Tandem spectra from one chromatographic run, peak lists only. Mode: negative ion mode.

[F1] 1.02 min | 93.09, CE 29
       Product m/z Relative intensity
             58.92                  1
             92.70               1000

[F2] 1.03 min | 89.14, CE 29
       Product m/z Relative intensity
             70.88                  4
             74.88                  1
             88.78               1000

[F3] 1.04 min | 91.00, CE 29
       Product m/z Relative intensity
             89.23                 12
             90.75               1000

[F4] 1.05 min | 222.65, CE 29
       Product m/z Relative intensity
            160.96                 31
            178.56               1000
            204.97                 91
            208.90                 43
            222.97                155

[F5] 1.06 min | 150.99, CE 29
       Product m/z Relative intensity
             99.88                 28
            150.88               1000

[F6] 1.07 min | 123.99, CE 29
       Product m/z Relative intensity
             61.72               1000
             79.58                756
            103.66                 39
            104.95                 98
            123.90                169

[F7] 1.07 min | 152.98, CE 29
       Product m/z Relative intensity
             50.68                262
             51.67                509
             99.84                 86
            100.79                116
            132.92                 21
            133.86                 22
            152.93               1000

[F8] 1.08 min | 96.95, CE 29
       Product m/z Relative intensity
             52.76                 38
             96.68               1000

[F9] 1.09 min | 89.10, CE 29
       Product m/z Relative intensity
             70.90                  4
             88.73               1000

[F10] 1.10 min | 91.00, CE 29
       Product m/z Relative intensity
             89.93                113
             90.76               1000

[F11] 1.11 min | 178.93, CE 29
       Product m/z Relative intensity
             88.83                 33
            118.83                 31
            134.73               1000
            142.83                 82
            160.88                134

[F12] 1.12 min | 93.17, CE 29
       Product m/z Relative intensity
             62.09                  1
             73.92                  3
             92.77               1000

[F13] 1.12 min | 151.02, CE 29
       Product m/z Relative intensity
             88.92                 14
             99.93                146
            101.00                 22
            106.43                 25
            118.84                 70
            121.80                 91
            130.94                 49
            132.76                111
            135.66                 27
            150.90               1000

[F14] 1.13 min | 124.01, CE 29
       Product m/z Relative intensity
             61.77               1000
             78.92                167
             79.71                708
             91.78                 36
            104.94                 97
            123.80                205

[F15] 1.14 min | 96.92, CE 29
       Product m/z Relative intensity
             52.77                 29
             96.69               1000

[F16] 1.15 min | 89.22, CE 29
       Product m/z Relative intensity
             58.90               1000
             70.95                535

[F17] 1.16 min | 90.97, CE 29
       Product m/z Relative intensity
             89.90                183
             90.69               1000

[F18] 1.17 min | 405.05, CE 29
       Product m/z Relative intensity
            142.85                218
            172.94                313
            199.03                 73
            353.94                 40
            354.96                134
            358.03                 44
            359.07                104
            385.99                231
            386.99               1000
            387.93                147

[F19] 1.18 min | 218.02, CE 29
       Product m/z Relative intensity
            120.81               1000

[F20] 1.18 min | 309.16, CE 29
       Product m/z Relative intensity
            100.88               1000
            112.86                856
            118.82                905
            124.87                245
            128.91                784
            130.87                447
            142.78                774
            160.82                237
            178.98                320
            291.18                298

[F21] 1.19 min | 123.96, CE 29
       Product m/z Relative intensity
             61.65               1000
             79.11                173
             79.77                543
            104.81                 69
            123.85                156

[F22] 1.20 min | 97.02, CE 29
       Product m/z Relative intensity
             52.69                 25
             96.74               1000

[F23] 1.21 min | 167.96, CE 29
       Product m/z Relative intensity
            123.82               1000
            147.90                663

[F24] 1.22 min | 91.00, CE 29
       Product m/z Relative intensity
             60.04                  1
             75.88                  2
             90.75               1000

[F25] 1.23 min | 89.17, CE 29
       Product m/z Relative intensity
             70.95               1000

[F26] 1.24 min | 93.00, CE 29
       Product m/z Relative intensity
             61.95                  1
             71.91                  1
             92.77               1000

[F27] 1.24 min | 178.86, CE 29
       Product m/z Relative intensity
             88.77                 70
             92.90                 49
            118.82                105
            134.76               1000
            135.91                 53
            143.02                122
            148.80                 31
            160.92                162
            162.88                375

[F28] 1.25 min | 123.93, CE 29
       Product m/z Relative intensity
             61.81               1000
             79.56                836
             91.94                 32
            103.82                 33
            104.95                 90
            123.93                197

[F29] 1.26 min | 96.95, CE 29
       Product m/z Relative intensity
             52.74                 36
             96.82               1000

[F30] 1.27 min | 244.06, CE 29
       Product m/z Relative intensity
             95.74                540
            117.88                603
            119.01                 53
            162.00                 72
            164.01                511
            164.98                 76
            181.90                 53
            197.96                 92
            225.85               1000
            226.99                130

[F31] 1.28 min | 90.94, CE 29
       Product m/z Relative intensity
             71.02                  1
             72.96                  1
             90.65               1000

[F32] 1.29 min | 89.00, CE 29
       Product m/z Relative intensity
             88.01                122
             88.77               1000

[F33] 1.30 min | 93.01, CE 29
       Product m/z Relative intensity
             92.00                 81
             92.73               1000

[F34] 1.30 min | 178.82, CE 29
       Product m/z Relative intensity
             88.82                 73
            106.48                 33
            118.92                 48
            130.88                 33
            134.64               1000
            143.00                118
            160.90                210

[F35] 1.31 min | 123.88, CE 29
       Product m/z Relative intensity
             61.75               1000
             79.08                167
             79.74                466
             91.83                 31
            104.84                 62
            123.92                162

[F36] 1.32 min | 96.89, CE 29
       Product m/z Relative intensity
             52.65                 24
             96.85               1000

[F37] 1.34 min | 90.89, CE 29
       Product m/z Relative intensity
             59.89                  1
             70.96                  1
             90.69               1000

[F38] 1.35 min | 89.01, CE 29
       Product m/z Relative intensity
             70.93                  2
             77.89                  1
             88.67               1000

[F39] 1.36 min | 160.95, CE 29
       Product m/z Relative intensity
             72.81                 34
             88.61                 46
             96.90                 36
            100.76                 74
            112.94                 53
            116.66               1000
            131.00                 86
            132.72                 69
            142.92                 39
            160.98                 94

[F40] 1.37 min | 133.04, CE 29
       Product m/z Relative intensity
            132.94               1000

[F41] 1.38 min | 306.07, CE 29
       Product m/z Relative intensity
            133.04               1000
            190.14                270
            233.12                156
            262.38                164
            263.21                232
            281.04                654
            287.18                225
            288.07                216
            288.99                529
            306.34                305

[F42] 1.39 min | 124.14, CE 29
       Product m/z Relative intensity
             59.75                 39
             61.64               1000
             79.20                300
             79.83                509
             92.78                 45
            104.91                 94
            123.88                445

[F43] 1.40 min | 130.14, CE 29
       Product m/z Relative intensity
             57.89                  1
             70.89                  1
             83.93                  1
             84.89                  7
             98.91                  1
            110.94                  2
            112.03                  1
            129.78               1000

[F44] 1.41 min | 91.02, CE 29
       Product m/z Relative intensity
             61.02                  1
             71.96                  1
             75.88                  1
             90.73               1000

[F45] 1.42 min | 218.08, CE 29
       Product m/z Relative intensity
             87.71               1000
            146.06                 71

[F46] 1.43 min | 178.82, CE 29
       Product m/z Relative intensity
             88.77                 83
            112.92                 33
            118.90                 95
            130.91                 32
            132.93                664
            134.79               1000
            142.91                151
            149.00                 36
            160.80                251

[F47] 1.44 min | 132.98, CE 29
       Product m/z Relative intensity
            114.99                  7
            132.94               1000

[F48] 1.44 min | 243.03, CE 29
       Product m/z Relative intensity
             96.80                 68
            162.92               1000
            164.07                 48
            170.88                999
            171.81                 45

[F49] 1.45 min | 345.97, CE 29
       Product m/z Relative intensity
            210.85               1000
            211.95                 39

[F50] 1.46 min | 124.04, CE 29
       Product m/z Relative intensity
             61.64               1000
             79.14                200
             79.82                631
            103.91                 38
            104.83                 97
            123.83                196

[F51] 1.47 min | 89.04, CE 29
       Product m/z Relative intensity
             70.88                  2
             88.73               1000

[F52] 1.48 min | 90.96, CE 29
       Product m/z Relative intensity
             89.87                164
             90.75               1000

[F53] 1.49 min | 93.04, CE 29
       Product m/z Relative intensity
             64.91                  1
             73.03                  3
             92.75               1000

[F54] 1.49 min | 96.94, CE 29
       Product m/z Relative intensity
             52.63                 24
             96.77               1000

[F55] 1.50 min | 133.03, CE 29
       Product m/z Relative intensity
            132.02                 17
            132.94               1000

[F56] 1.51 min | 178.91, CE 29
       Product m/z Relative intensity
             88.83                151
            106.79                 31
            112.93                 37
            118.78                125
            132.87                547
            134.72               1000
            142.96                209
            148.70                 53
            160.07                 35
            161.02                500

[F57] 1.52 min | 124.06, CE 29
       Product m/z Relative intensity
             61.64               1000
             79.06                166
             79.72                767
            103.96                 35
            104.91                 84
            123.79                175

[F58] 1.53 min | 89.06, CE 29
       Product m/z Relative intensity
             75.90                  2
             88.76               1000

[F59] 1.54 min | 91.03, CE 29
       Product m/z Relative intensity
             76.92                  2
             90.67               1000

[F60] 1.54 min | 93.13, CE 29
       Product m/z Relative intensity
             73.91                  2
             92.76               1000

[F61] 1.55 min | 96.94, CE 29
       Product m/z Relative intensity
             52.73                 27
             96.74               1000

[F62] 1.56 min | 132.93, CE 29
       Product m/z Relative intensity
            114.92                 12
            132.92               1000

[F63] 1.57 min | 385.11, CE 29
       Product m/z Relative intensity
            222.96               1000

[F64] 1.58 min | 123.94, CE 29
       Product m/z Relative intensity
             61.76               1000
             79.65                859
            103.89                 36
            104.94                 72
            123.79                270

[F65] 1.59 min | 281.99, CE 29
       Product m/z Relative intensity
            132.89                 34
            149.82               1000
            150.88                 52

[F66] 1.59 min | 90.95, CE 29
       Product m/z Relative intensity
             89.85                144
             90.79               1000

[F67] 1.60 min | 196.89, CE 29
       Product m/z Relative intensity
             61.65               1000

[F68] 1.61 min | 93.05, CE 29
       Product m/z Relative intensity
             59.89                  1
             74.00                  3
             75.00                  1
             89.92                  1
             92.79               1000

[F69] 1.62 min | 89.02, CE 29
       Product m/z Relative intensity
             70.96                  2
             75.92                  1
             88.75               1000

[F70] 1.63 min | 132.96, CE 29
       Product m/z Relative intensity
            114.90                 20
            132.89               1000

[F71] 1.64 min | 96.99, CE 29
       Product m/z Relative intensity
             52.59                 29
             96.68               1000

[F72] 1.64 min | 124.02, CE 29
       Product m/z Relative intensity
             61.69               1000
             79.60                766
            103.90                 35
            104.94                128
            123.78                207

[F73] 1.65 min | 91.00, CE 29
       Product m/z Relative intensity
             59.90                  4
             70.89                  1
             71.95                  1
             72.93                  1
             75.88                  1
             77.09                  1
             90.73               1000

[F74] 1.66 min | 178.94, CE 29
       Product m/z Relative intensity
             86.91                 31
             88.85                115
            118.81                125
            130.91                 70
            132.92                298
            134.71               1000
            142.85                204
            148.90                 30
            160.92                524

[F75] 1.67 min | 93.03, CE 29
       Product m/z Relative intensity
             60.07                  1
             60.90                  4
             62.05                  1
             65.07                  1
             73.91                  4
             91.09                  1
             92.75               1000

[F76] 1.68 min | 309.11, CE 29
       Product m/z Relative intensity
            160.96                211
            204.97               1000
            206.03                 32
            223.10                 54
            248.93                392
            264.99                199

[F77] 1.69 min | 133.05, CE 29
       Product m/z Relative intensity
            114.84                 39
            132.94               1000

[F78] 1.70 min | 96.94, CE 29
       Product m/z Relative intensity
             52.70                 26
             96.70               1000

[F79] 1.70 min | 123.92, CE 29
       Product m/z Relative intensity
             61.68               1000
             79.13                214
             79.80                563
            103.72                 33
            104.88                 72
            123.82                206

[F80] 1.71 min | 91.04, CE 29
       Product m/z Relative intensity
             58.94                  2
             59.89                  1
             90.69               1000

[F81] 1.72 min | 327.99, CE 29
       Product m/z Relative intensity
            133.79               1000

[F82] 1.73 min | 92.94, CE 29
       Product m/z Relative intensity
             61.94                  1
             88.95                  1
             92.78               1000

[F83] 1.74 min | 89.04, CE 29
       Product m/z Relative intensity
             74.63                 10
             88.72               1000

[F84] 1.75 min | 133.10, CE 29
       Product m/z Relative intensity
            114.86                 47
            132.84               1000

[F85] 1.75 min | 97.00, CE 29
       Product m/z Relative intensity
             52.73                 40
             96.74               1000

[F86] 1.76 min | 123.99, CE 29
       Product m/z Relative intensity
             61.74               1000
             79.16                209
             79.84                539
            104.74                 83
            123.82                162

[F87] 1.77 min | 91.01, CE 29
       Product m/z Relative intensity
             89.86                 81
             90.66               1000

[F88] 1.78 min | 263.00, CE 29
       Product m/z Relative intensity
            100.84                 73
            112.85                 52
            142.88                 39
            158.84                 56
            160.93               1000

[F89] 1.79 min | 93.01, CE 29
       Product m/z Relative intensity
             63.95                  1
             92.76               1000

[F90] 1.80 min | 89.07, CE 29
       Product m/z Relative intensity
             87.88                 88
             88.89               1000

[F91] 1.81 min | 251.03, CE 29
       Product m/z Relative intensity
            100.71                 97
            112.92                 58
            159.04                 55
            160.91               1000

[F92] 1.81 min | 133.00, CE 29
       Product m/z Relative intensity
            114.74                 52
            132.92               1000

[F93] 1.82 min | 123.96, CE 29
       Product m/z Relative intensity
             61.71               1000
             79.46                782
            103.82                 42
            104.91                 72
            123.98                161

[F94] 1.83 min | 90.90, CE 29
       Product m/z Relative intensity
             58.99                  1
             59.89                  1
             76.89                  1
             90.74               1000

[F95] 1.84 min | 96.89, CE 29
       Product m/z Relative intensity
             52.75                 24
             96.86               1000

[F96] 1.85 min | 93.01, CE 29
       Product m/z Relative intensity
             73.05                  5
             74.03                  3
             91.05                  2
             92.82               1000

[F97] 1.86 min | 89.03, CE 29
       Product m/z Relative intensity
             70.95                  3
             88.78               1000

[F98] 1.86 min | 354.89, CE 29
       Product m/z Relative intensity
            311.22               1000

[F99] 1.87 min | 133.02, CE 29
       Product m/z Relative intensity
            114.83                 42
            132.89               1000

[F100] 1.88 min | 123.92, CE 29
       Product m/z Relative intensity
             61.75               1000
             79.63                693
            103.73                 38
            104.80                 81
            123.82                216

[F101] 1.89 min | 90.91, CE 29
       Product m/z Relative intensity
             70.93                  3
             76.91                  2
             88.88                 10
             90.78               1000

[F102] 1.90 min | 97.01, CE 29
       Product m/z Relative intensity
             52.69                 35
             96.78               1000

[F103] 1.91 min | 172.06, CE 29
       Product m/z Relative intensity
             72.89                 17
            152.98                336
            153.94                537
            171.95               1000

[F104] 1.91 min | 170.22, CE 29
       Product m/z Relative intensity
             71.84                 38
            152.02                469
            153.00               1000
            154.06                 50
            170.19                366

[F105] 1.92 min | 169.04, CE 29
       Product m/z Relative intensity
             71.86                 37
            151.86               1000
            152.98                476
            168.99                204

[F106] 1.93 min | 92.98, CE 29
       Product m/z Relative intensity
             73.91                  3
             92.80               1000

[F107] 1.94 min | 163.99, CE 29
       Product m/z Relative intensity
            146.98                898
            163.98               1000

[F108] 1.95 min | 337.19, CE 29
       Product m/z Relative intensity
            162.89                 77
            190.97               1000
            191.98                 59

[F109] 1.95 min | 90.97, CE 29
       Product m/z Relative intensity
             89.10                  2
             90.73               1000

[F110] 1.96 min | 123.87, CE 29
       Product m/z Relative intensity
             61.65               1000
             79.61                707
            104.77                 69
            123.70                192

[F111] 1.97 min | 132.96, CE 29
       Product m/z Relative intensity
             88.88                  6
            114.80                 54
            132.87               1000

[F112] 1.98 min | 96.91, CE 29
       Product m/z Relative intensity
             52.74                 35
             96.74               1000

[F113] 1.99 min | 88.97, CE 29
       Product m/z Relative intensity
             88.24                285
             88.87               1000

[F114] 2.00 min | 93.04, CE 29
       Product m/z Relative intensity
             91.80                 64
             92.73               1000

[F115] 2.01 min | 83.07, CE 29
       Product m/z Relative intensity
             82.72               1000

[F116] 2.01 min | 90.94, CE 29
       Product m/z Relative intensity
             70.90                  1
             90.74               1000

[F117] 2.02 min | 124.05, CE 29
       Product m/z Relative intensity
             61.73               1000
             79.68                825
            104.80                 73
            124.01                209

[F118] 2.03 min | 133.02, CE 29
       Product m/z Relative intensity
            114.80                 72
            132.95               1000

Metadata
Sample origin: Nicotiana tabacum
Sample: method: LC-MS negative ion mode, Thermo LTQ; material: leaf; strain: White Burley
Project: M-CMV infected Nicotiana tabacum
Repository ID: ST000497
